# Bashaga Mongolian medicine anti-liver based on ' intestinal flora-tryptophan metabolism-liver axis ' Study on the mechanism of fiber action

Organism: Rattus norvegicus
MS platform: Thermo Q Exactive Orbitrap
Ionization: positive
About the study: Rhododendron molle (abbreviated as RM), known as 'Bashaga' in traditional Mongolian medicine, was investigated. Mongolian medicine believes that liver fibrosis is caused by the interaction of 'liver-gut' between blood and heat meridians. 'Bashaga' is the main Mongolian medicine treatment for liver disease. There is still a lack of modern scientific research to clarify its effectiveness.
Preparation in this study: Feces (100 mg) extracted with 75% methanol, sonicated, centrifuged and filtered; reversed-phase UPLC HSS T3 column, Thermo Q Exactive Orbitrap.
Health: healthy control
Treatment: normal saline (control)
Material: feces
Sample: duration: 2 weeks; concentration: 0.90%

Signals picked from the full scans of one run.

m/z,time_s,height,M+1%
658.474,571,1.1e6,39
388.223,571,1.0e6,43
423.290,571,9.2e5,-
561.397,571,8.7e5,-
455.352,571,8.5e5,-
336.326,571,5.5e5,-
397.311,571,5.2e5,-
539.416,571,4.9e5,-
453.261,571,2.8e5,-
493.254,571,2.4e5,-
481.330,571,2.2e5,-
529.341,571,1.9e5,-
243.121,571,1.5e5,-
410.312,571,1.4e5,-
728.407,571,1.3e5,-
301.126,571,1.1e5,-
391.321,573,1.2e6,-
517.372,573,9.1e5,-
353.267,573,8.0e5,-
495.390,573,5.1e5,-
403.284,573,4.8e5,-
358.295,573,3.7e5,-
130.163,573,2.9e5,-
435.251,573,2.1e5,-
776.441,573,1.9e5,-
797.419,573,1.5e5,-
326.378,573,1.2e5,-
411.362,575,1.4e6,37
473.346,575,1.3e6,-
461.288,575,9.2e5,48
393.352,575,9.0e5,37
417.337,575,4.2e5,-
368.425,575,4.1e5,-
110.522,575,3.7e5,-
405.300,575,3.6e5,-
389.226,575,2.4e5,-
471.273,575,2.0e5,-
587.384,575,1.9e5,-
431.352,575,1.7e5,-
208.021,575,1.5e5,-
504.306,575,1.3e5,-
429.319,577,1.5e6,-
363.311,577,1.5e6,-
437.363,577,1.3e6,22
441.298,577,1.3e6,-
455.315,577,1.2e6,-
481.366,577,1.0e6,-
439.321,577,7.6e5,36
389.305,577,6.5e5,-
401.342,577,5.3e5,-
419.352,577,5.3e5,-
496.312,577,5.0e5,-
426.275,577,4.7e5,-
459.346,577,4.0e5,-
591.462,577,2.3e5,-
282.279,577,2.3e5,-
589.446,577,1.7e5,-
319.285,580,1.9e6,-
303.232,580,1.3e6,-
397.343,580,1.3e6,-
225.619,580,1.2e6,-
248.130,580,1.2e6,-
341.267,580,1.1e6,-
281.248,580,1.1e6,-
380.337,580,9.2e5,-
265.253,580,6.7e5,-
297.242,580,5.8e5,-
415.321,580,5.4e5,-
175.148,580,5.3e5,-
135.117,580,5.2e5,-
161.133,580,4.9e5,-
384.241,580,4.3e5,-
382.244,580,4.1e5,-
123.117,580,3.4e5,-
302.186,580,1.9e5,-
525.340,582,1.5e6,37
371.295,582,7.3e5,-
379.285,582,7.1e5,-
411.287,582,3.8e5,-
520.385,582,2.9e5,-
512.504,584,6.9e5,-
395.295,584,5.1e5,-
531.350,584,3.5e5,-
504.809,584,1.5e5,-
381.315,586,1.8e6,-
219.175,586,1.7e6,-
245.190,586,1.7e6,-
409.347,586,1.3e6,34
207.175,586,1.0e6,-
457.368,586,1.0e6,-
203.180,586,9.2e5,-
269.248,586,7.3e5,-
215.180,586,6.6e5,-
189.164,586,6.4e5,-
149.133,586,5.2e5,-
833.480,586,5.1e5,53
231.175,586,4.7e5,-
193.159,586,4.5e5,-
406.293,586,4.5e5,-
425.379,586,4.3e5,-
629.475,586,3.6e5,-
147.117,586,3.4e5,-
233.190,586,3.3e5,-
259.206,586,3.2e5,-
501.356,586,3.2e5,-
133.101,586,3.2e5,-
119.086,586,3.1e5,-
627.423,586,3.0e5,-
499.376,586,2.8e5,-
191.179,586,2.3e5,-
473.309,586,2.3e5,-
863.526,586,2.3e5,-
285.222,586,2.2e5,-
659.449,586,1.9e5,-
397.383,586,1.9e5,-
417.244,588,1.9e6,48
335.152,588,1.8e6,-
497.325,588,1.2e6,35
663.481,588,1.1e6,37
487.325,588,9.3e5,-
631.455,588,8.9e5,39
442.340,588,5.9e5,-
495.345,588,4.5e5,-
855.461,588,1.9e5,-
306.279,588,1.8e5,-
630.442,588,1.8e5,-
139.112,588,1.4e5,-
633.470,590,1.8e6,-
423.290,590,1.3e6,-
423.326,590,9.4e5,-
477.262,590,6.3e5,-
413.305,590,5.8e5,-
132.035,590,5.6e5,-
471.347,590,4.3e5,-
174.957,590,3.9e5,-
215.984,590,3.3e5,-
645.428,590,3.1e5,-
514.322,590,3.0e5,-
556.312,590,2.2e5,-
445.278,590,2.0e5,-
427.320,590,2.0e5,-
748.446,590,1.6e5,-
249.185,590,8.2e4,-
427.303,593,1.8e6,19
443.298,593,1.1e6,-
385.347,593,7.3e5,-
179.143,593,5.5e5,-
163.148,593,5.0e5,-
265.253,593,4.3e5,-
109.102,593,4.1e5,-
151.112,593,2.2e5,-
377.265,593,1.4e5,-
200.228,595,1.1e6,-
291.232,595,8.6e5,-
431.389,595,8.5e5,-
165.091,595,7.7e5,-
324.290,595,5.6e5,-
352.321,595,5.2e5,-
374.303,595,4.8e5,-
387.311,595,4.2e5,-
399.326,595,4.1e5,-
340.285,595,3.6e5,-
200.222,595,2.6e5,-
367.282,597,1.1e6,-
490.811,597,3.7e5,-
176.953,597,1.7e5,-
442.307,599,1.6e6,-
464.290,599,1.5e6,-
441.301,599,1.1e6,-
497.361,599,1.1e6,-
602.433,599,9.6e5,-
110.522,599,7.8e5,-
457.368,599,7.6e5,40
455.351,599,6.7e5,-
191.107,599,6.2e5,-
415.357,599,6.2e5,-
133.033,599,3.2e5,-
851.537,599,2.1e5,-
277.180,599,1.3e5,-
443.315,601,1.2e6,-
314.306,601,7.6e5,-
479.277,601,6.0e5,-
342.301,601,5.6e5,-
365.269,601,4.4e5,-
205.123,601,3.7e5,-
848.558,601,3.2e5,-
870.570,601,2.0e5,-
783.019,601,2.0e5,-
350.290,603,1.8e6,-
355.246,603,1.6e6,-
333.264,603,8.2e5,-
891.522,603,4.3e5,-
411.326,603,3.8e5,-
826.545,603,3.1e5,88
761.006,603,2.7e5,-
829.022,603,2.1e5,-
807.009,603,2.0e5,-
112.967,603,1.9e5,-
330.300,603,1.7e5,-
418.270,603,1.6e5,-
409.347,605,1.4e6,34
427.357,605,1.2e6,37
451.319,605,7.8e5,-
130.154,605,5.8e5,-
142.984,605,4.6e5,-
286.907,605,4.4e5,-
381.352,605,2.8e5,-
804.531,605,2.5e5,104
584.831,605,2.3e5,-
288.217,605,2.2e5,-
200.256,605,2.2e5,-
421.795,605,2.1e5,-
483.309,605,1.8e5,-
174.128,605,1.6e5,-
425.342,608,1.4e6,-
485.324,608,9.6e5,-
443.353,608,9.0e5,-
429.337,608,8.0e5,35
470.336,608,7.3e5,-
490.309,608,6.8e5,-
417.207,608,3.4e5,-
282.911,608,2.9e5,-
108.023,608,2.5e5,-
445.368,608,2.2e5,-
471.299,608,2.0e5,-
603.365,608,2.0e5,-
785.497,608,1.6e5,-
145.981,610,4.7e5,-
100.015,610,3.1e5,-
760.505,610,2.9e5,-
519.306,610,2.4e5,-
740.969,610,2.1e5,-
360.729,610,1.9e5,-
573.317,610,1.9e5,-
336.275,610,1.7e5,-
193.007,610,1.0e5,-
123.100,610,9.9e4,-
429.373,612,1.8e6,32
100.511,612,1.5e6,-
440.289,612,1.0e6,-
517.291,612,4.0e5,-
117.960,612,3.8e5,-
167.986,612,3.3e5,-
463.846,612,3.2e5,-
465.821,612,2.6e5,-
738.494,612,2.6e5,-
165.114,612,2.5e5,-
690.403,612,2.1e5,-
187.127,612,1.5e5,-
555.294,612,9.3e4,-
309.243,614,1.8e6,-
112.520,614,1.7e6,-
393.300,614,1.7e6,-
284.911,614,1.0e6,-
449.372,614,6.1e5,-
469.330,614,5.5e5,-
589.447,614,3.6e5,-
325.938,614,3.1e5,-
514.323,614,2.5e5,-
612.323,614,2.2e5,-
447.290,614,1.9e5,-
115.965,616,9.6e5,-
378.335,616,8.6e5,-
165.991,616,6.8e5,-
407.295,616,6.8e5,-
142.984,616,5.9e5,-
185.008,616,5.5e5,-
198.017,616,4.1e5,-
208.015,616,2.7e5,-
613.851,616,2.5e5,-
157.989,616,2.4e5,-
139.982,616,2.2e5,-
200.219,616,2.1e5,-
143.981,618,1.9e6,-
209.013,618,1.6e6,-
158.986,618,1.6e6,-
111.519,618,1.6e6,-
100.511,618,1.5e6,-
132.035,618,1.3e6,-
463.282,618,1.1e6,38
191.107,618,9.8e5,-
114.017,618,9.8e5,-
399.326,618,6.6e5,-
153.994,618,5.8e5,-
235.133,618,5.6e5,-
142.991,618,5.5e5,-
175.148,618,5.3e5,-
140.986,618,5.1e5,-
408.302,618,4.7e5,-
201.164,618,3.7e5,-
679.538,618,3.7e5,-
166.991,618,3.5e5,-
160.984,618,2.6e5,-
504.441,618,2.3e5,-
528.318,618,2.3e5,-
385.256,618,2.1e5,-
310.311,618,1.9e5,-
475.286,620,1.9e6,59
217.195,620,1.7e6,-
163.991,620,1.3e6,-
723.388,620,1.2e6,-
127.039,620,1.2e6,-
540.536,620,9.3e5,40
152.995,620,7.9e5,-
133.530,620,6.7e5,-
130.154,620,6.6e5,-
721.388,620,5.8e5,-
306.280,620,4.1e5,-
663.423,620,3.9e5,-
354.932,620,3.6e5,-
473.309,620,3.3e5,-
389.249,620,3.3e5,-
134.530,620,2.9e5,-
949.564,620,2.8e5,-
101.509,620,2.6e5,-
211.011,620,2.4e5,-
605.314,620,2.0e5,-
304.300,620,2.0e5,-
305.248,623,1.8e6,-
361.167,623,1.8e6,-
476.290,623,1.4e6,-
121.024,623,8.8e5,-
112.518,623,8.4e5,-
359.167,623,8.1e5,-
429.320,623,6.9e5,-
363.163,623,6.6e5,-
383.331,623,4.1e5,-
571.382,623,3.7e5,-
369.352,623,3.5e5,-
599.464,623,3.4e5,-
133.101,623,2.7e5,-
126.067,623,2.5e5,-
312.677,625,1.8e6,-
223.989,625,1.6e6,-
513.338,625,1.1e6,-
391.321,625,9.1e5,-
333.240,625,7.1e5,-
178.991,625,5.6e5,-
357.279,625,5.0e5,-
629.476,625,4.8e5,-
519.330,625,4.6e5,-
161.133,625,4.2e5,-
609.413,625,3.9e5,-
208.021,625,3.7e5,-
457.331,625,3.6e5,-
110.519,625,3.6e5,-
605.423,625,3.5e5,-
119.086,625,3.2e5,-
100.012,625,3.0e5,-
109.516,625,2.5e5,-
445.331,625,2.4e5,-
864.624,625,2.0e5,-
394.332,627,1.3e6,40
600.416,627,1.0e6,-
587.425,627,1.0e6,-
457.351,627,9.2e5,-
481.293,627,9.1e5,-
439.320,627,8.0e5,-
485.324,627,5.3e5,-
113.519,627,3.6e5,-
111.025,627,3.4e5,-
627.423,627,3.2e5,-
139.994,627,3.0e5,-
545.383,627,2.9e5,-
471.300,627,2.8e5,-
612.432,627,2.6e5,-
147.117,627,2.1e5,-
184.014,627,1.9e5,-
455.350,629,1.5e6,-
495.345,629,1.2e6,-
189.164,629,1.2e6,-
177.164,629,4.9e5,-
108.518,629,4.5e5,-
473.363,629,4.5e5,-
455.314,631,1.3e6,-
565.410,631,1.1e6,-
196.017,631,9.0e5,-
629.440,631,8.1e5,-
630.442,631,6.0e5,-
471.345,631,5.4e5,-
193.159,631,5.1e5,-
133.033,631,5.0e5,-
659.450,631,3.7e5,-
514.341,631,3.5e5,-
665.497,631,3.4e5,-
573.413,631,3.4e5,-
181.988,631,3.3e5,-
112.517,631,3.1e5,-
172.957,631,2.9e5,-
155.991,631,2.8e5,-
559.397,631,2.7e5,-
221.012,631,2.5e5,-
833.480,631,2.2e5,-
553.390,631,2.0e5,-
263.237,633,1.9e6,-
543.398,633,1.6e6,-
613.444,633,1.6e6,-
138.996,633,1.4e6,-
631.455,633,1.1e6,37
281.248,633,1.0e6,-
